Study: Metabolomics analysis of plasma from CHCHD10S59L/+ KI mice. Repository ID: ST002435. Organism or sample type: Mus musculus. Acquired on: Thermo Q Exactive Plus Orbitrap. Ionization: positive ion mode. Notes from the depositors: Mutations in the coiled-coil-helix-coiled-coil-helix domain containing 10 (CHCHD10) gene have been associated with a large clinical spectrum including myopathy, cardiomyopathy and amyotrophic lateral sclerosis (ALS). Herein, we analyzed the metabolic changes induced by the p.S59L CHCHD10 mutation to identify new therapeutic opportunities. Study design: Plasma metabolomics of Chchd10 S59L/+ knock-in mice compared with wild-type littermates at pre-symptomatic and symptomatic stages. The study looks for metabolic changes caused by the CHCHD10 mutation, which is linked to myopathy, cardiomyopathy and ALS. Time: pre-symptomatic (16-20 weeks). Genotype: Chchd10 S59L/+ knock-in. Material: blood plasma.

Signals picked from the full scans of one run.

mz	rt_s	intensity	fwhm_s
282.280	1083	6.2e5	1
296.259	1083	5.6e5	1
74.061	1084	5.0e5	1
61.041	1084	8.2e5	3
112.076	1084	8.1e5	17
88.076	1085	1.3e6	10
74.097	1085	6.1e5	2
224.129	1085	1.5e6	33
132.066	1085	1.3e6	3
285.157	1085	1.1e6	2
249.109	1085	6.5e5	32
235.056	1085	3.7e5	2
102.055	1085	1.2e6	1
74.061	1085	5.6e5	2
84.045	1085	3.9e5	14
312.157	1085	3.6e5	3
120.102	1085	6.3e5	4
282.280	1086	4.1e5	1
61.041	1086	9.3e5	2
88.040	1086	7.3e5	3
60.045	1086	6.3e5	28
74.097	1086	6.3e5	3
331.055	1087	1.2e6	1
102.056	1087	1.1e6	3
112.076	1087	8.1e5	1
74.061	1087	5.8e5	2
264.620	1087	5.3e5	3
114.092	1087	7.3e5	4
257.612	1088	4.6e5	3
61.041	1088	8.6e5	2
88.040	1088	6.7e5	1
112.076	1089	9.5e5	3
102.092	1089	5.3e5	44
88.040	1089	5.8e5	1
74.061	1089	6.3e5	3
74.097	1089	6.3e5	5
104.071	1089	4.0e5	34
100.076	1090	8.6e5	21
114.092	1090	7.5e5	5
84.045	1090	4.7e5	6
